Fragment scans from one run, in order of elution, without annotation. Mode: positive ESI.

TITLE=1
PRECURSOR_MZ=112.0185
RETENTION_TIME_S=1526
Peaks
89.003 [100.00], 98.008 [47.90]

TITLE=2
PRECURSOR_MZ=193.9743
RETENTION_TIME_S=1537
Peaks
58.066 [34.88], 59.050 [75.55], 59.939 [5.14], 60.053 [26.24], 79.017 [6.06], 101.060 [15.37], 107.117 [6.26], 108.962 [57.89]
111.969 [9.19], 112.007 [9.08], 130.017 [71.38], 135.044 [93.74], 141.971 [41.52], 142.978 [28.33], 147.958 [6.57], 148.027 [12.97]
152.947 [44.49], 153.033 [8.98], 170.959 [65.06], 170.974 [100.00], 177.114 [7.52]

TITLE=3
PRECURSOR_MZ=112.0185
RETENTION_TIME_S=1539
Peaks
89.003 [100.00], 98.008 [35.50]

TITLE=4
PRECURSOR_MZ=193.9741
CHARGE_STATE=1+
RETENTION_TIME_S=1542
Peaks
58.066 [13.51], 59.050 [64.40], 60.053 [26.56], 101.060 [34.04], 108.962 [54.85], 111.969 [9.09], 112.007 [5.80], 129.979 [6.75]
130.017 [84.58], 135.044 [88.46], 141.970 [12.96], 142.978 [25.41], 148.027 [22.00], 152.947 [62.61], 170.959 [62.00], 170.973 [100.00]

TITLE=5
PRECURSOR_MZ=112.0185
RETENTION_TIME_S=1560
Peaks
53.958 [3.71], 68.050 [4.29], 71.061 [4.68], 79.019 [3.84], 89.003 [100.00], 98.008 [52.88]

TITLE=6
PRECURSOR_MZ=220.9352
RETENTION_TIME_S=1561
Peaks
52.010 [1.14], 59.050 [17.25], 80.948 [1.48], 81.071 [1.26], 84.955 [1.24], 87.045 [24.19], 90.977 [100.00], 101.060 [9.38]
151.925 [1.25], 175.112 [1.51]

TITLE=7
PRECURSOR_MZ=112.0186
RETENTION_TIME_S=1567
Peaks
63.904 [4.46], 88.024 [4.77], 89.003 [100.00], 98.008 [45.00]

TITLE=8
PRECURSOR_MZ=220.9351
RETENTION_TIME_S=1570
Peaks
59.050 [17.02], 71.967 [1.06], 80.949 [1.33], 87.045 [27.08], 90.977 [100.00], 101.060 [9.97], 208.165 [1.42]

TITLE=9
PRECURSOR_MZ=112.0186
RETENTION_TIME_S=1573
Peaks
64.976 [4.76], 68.050 [5.27], 70.066 [5.79], 77.014 [7.43], 89.003 [100.00], 91.050 [4.75], 98.008 [59.57]

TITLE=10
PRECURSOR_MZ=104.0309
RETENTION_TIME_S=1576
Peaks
58.066 [100.00], 60.082 [8.73], 60.958 [11.65], 61.040 [2.61], 62.061 [12.01], 69.034 [13.47], 73.066 [2.41], 81.015 [7.69]
86.061 [19.96], 86.097 [2.18], 87.045 [52.23], 90.020 [2.05]

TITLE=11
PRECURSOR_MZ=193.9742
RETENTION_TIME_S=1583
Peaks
58.066 [25.90], 59.050 [64.75], 60.053 [25.43], 101.060 [31.19], 107.960 [6.98], 108.962 [43.83], 111.969 [5.09], 112.007 [8.02]
130.017 [72.15], 135.045 [80.79], 141.970 [27.06], 142.979 [24.31], 148.028 [10.79], 152.948 [27.35], 153.034 [10.18], 170.959 [57.26]
170.973 [100.00]

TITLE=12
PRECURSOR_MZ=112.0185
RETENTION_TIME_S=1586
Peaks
87.101 [2.58], 89.003 [100.00], 98.008 [56.98]

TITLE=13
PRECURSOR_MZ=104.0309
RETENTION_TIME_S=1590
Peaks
55.055 [1.27], 58.066 [100.00], 60.082 [8.12], 60.959 [11.19], 61.041 [2.07], 62.061 [8.29], 69.034 [9.46], 72.010 [1.40]
73.066 [2.26], 81.015 [9.51], 86.061 [19.57], 87.045 [51.90], 90.020 [5.22]

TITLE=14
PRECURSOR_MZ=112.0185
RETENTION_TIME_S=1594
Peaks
88.005 [6.19], 89.003 [100.00], 98.008 [58.79], 100.012 [5.76]

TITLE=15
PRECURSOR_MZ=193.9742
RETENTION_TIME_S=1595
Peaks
56.906 [5.38], 58.066 [41.77], 59.050 [96.08], 60.053 [27.92], 87.045 [6.54], 88.040 [6.18], 101.061 [15.20], 103.076 [9.68]
107.960 [10.83], 108.961 [52.39], 130.017 [93.29], 135.044 [92.97], 141.971 [38.22], 142.978 [29.43], 147.999 [7.34], 148.027 [7.38]
152.947 [50.38], 153.033 [11.78], 156.958 [6.53], 170.959 [70.33], 170.973 [100.00]

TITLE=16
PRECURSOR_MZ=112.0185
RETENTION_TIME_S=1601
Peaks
79.997 [4.95], 83.086 [5.48], 89.003 [100.00], 98.008 [53.91], 101.132 [4.57]

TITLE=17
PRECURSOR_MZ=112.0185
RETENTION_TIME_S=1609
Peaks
89.003 [100.00], 97.011 [5.06], 98.008 [72.61], 100.012 [8.34]

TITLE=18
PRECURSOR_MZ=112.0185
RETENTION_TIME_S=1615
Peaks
89.002 [100.00], 98.008 [52.05]

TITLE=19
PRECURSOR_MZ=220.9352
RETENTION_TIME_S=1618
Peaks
59.050 [15.26], 87.045 [26.61], 90.977 [100.00], 101.060 [11.46], 117.092 [1.41], 161.097 [2.04], 179.822 [1.30], 198.001 [1.37]

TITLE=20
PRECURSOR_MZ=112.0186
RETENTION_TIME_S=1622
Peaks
86.070 [3.76], 89.003 [100.00], 95.062 [3.92], 98.008 [58.79]

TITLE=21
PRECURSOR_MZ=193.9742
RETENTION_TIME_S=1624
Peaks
58.066 [29.54], 59.050 [78.60], 60.053 [28.35], 64.016 [6.39], 87.045 [6.39], 101.060 [32.11], 107.960 [10.60], 108.962 [68.20]
111.969 [10.38], 112.007 [6.61], 115.076 [6.95], 129.020 [6.26], 130.017 [78.60], 135.044 [96.96], 140.151 [7.36], 141.971 [26.91]
142.978 [29.23], 148.027 [12.20], 152.948 [49.28], 153.033 [9.02], 159.941 [5.99], 170.959 [66.04], 170.973 [100.00], 178.991 [7.58]

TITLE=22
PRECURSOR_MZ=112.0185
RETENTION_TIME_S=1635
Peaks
71.061 [6.83], 89.003 [100.00], 98.008 [54.05]

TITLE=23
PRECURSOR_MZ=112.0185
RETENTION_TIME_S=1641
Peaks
62.938 [3.93], 77.013 [4.58], 89.003 [100.00], 98.008 [50.93]

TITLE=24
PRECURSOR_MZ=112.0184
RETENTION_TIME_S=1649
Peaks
71.061 [5.59], 89.003 [100.00], 90.045 [5.01], 98.008 [60.25]

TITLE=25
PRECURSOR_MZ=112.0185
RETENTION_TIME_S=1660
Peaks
80.081 [3.39], 89.003 [100.00], 98.008 [60.99], 98.112 [3.89]

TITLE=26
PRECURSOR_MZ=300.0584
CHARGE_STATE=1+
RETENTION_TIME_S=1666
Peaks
59.991 [3.10], 72.082 [5.00], 73.085 [1.89], 88.022 [25.83], 89.021 [1.56], 89.026 [7.81], 89.060 [4.05], 90.018 [9.58]
91.021 [2.69], 116.053 [100.00], 117.057 [66.50], 118.049 [38.84], 119.053 [25.24], 133.086 [2.79], 148.025 [14.83], 149.029 [10.50]
150.021 [16.17], 151.025 [11.00], 283.175 [4.72]

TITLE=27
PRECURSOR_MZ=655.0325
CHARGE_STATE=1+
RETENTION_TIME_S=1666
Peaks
72.082 [2.26], 88.022 [3.67], 116.053 [25.49], 229.973 [12.31], 358.981 [100.00]

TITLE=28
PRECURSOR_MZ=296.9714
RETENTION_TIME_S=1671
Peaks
59.991 [2.14], 72.082 [2.36], 88.022 [18.93], 116.053 [100.00], 148.025 [24.10], 232.929 [2.33]

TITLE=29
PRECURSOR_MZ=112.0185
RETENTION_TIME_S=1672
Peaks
89.003 [100.00], 98.008 [69.92], 107.013 [5.64]

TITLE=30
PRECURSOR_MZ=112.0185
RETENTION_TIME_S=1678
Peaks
77.014 [3.95], 89.002 [100.00], 98.008 [40.09], 100.012 [4.12]

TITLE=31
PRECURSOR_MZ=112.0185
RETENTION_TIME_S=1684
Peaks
51.937 [4.42], 71.061 [6.74], 71.880 [5.03], 82.989 [4.98], 89.003 [100.00], 98.008 [59.52]

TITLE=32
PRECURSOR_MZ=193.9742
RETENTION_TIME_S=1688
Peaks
58.066 [36.58], 59.050 [74.86], 60.053 [34.66], 64.016 [7.98], 82.934 [4.82], 97.938 [5.59], 101.060 [37.94], 108.962 [49.51]
111.969 [8.38], 112.007 [10.60], 120.033 [5.83], 130.017 [100.00], 135.044 [83.02], 136.081 [6.73], 141.971 [14.66], 142.979 [14.40]
148.027 [11.72], 152.947 [49.18], 170.959 [50.74], 170.973 [87.12]

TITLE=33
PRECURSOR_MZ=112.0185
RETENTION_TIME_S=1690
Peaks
89.003 [100.00], 98.008 [56.54], 101.012 [3.93]

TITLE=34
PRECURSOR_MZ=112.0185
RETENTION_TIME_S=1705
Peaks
70.066 [4.51], 79.997 [4.41], 89.003 [100.00], 98.008 [39.11]

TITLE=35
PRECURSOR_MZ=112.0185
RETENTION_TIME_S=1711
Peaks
68.050 [3.56], 89.003 [100.00], 98.008 [56.45], 100.012 [3.89]

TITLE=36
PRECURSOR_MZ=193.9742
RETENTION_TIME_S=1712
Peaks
57.034 [6.78], 58.066 [36.42], 59.050 [86.66], 60.053 [16.61], 101.060 [50.00], 107.960 [12.65], 108.962 [62.22], 111.969 [10.64]
125.989 [6.61], 130.017 [88.53], 135.045 [93.48], 135.118 [8.58], 141.971 [33.46], 142.978 [15.10], 152.948 [50.72], 170.959 [100.00]
170.973 [80.27]

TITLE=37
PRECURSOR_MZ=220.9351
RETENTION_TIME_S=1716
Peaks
59.050 [17.24], 65.966 [1.13], 80.949 [1.50], 87.045 [26.10], 90.977 [100.00], 98.063 [1.06], 101.060 [8.66], 176.929 [1.33]
177.968 [1.07], 195.104 [1.00]

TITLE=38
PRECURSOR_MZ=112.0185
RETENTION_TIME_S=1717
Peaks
88.005 [5.56], 88.027 [4.06], 89.003 [100.00], 92.886 [4.26], 98.008 [55.03]

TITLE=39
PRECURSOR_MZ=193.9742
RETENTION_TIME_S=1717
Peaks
58.066 [25.09], 59.050 [100.00], 60.053 [27.79], 64.017 [7.39], 75.938 [6.71], 101.060 [38.57], 107.960 [7.84], 108.962 [42.02]
111.968 [8.93], 112.006 [8.75], 130.017 [71.58], 135.044 [92.28], 141.970 [22.06], 142.978 [14.64], 148.028 [6.95], 152.947 [57.70]
153.127 [6.87], 170.959 [69.31], 170.973 [71.88], 183.816 [6.07]

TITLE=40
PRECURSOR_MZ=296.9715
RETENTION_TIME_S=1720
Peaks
59.991 [2.41], 72.082 [2.60], 88.022 [19.07], 100.076 [1.57], 116.053 [100.00], 148.025 [25.20], 186.923 [1.23], 204.934 [1.47]
214.918 [3.69], 232.928 [15.16], 250.939 [6.90], 255.945 [1.75]

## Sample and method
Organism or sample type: Piper sarmentosum
Mass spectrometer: Q Exactive
Material: stem
Dataset: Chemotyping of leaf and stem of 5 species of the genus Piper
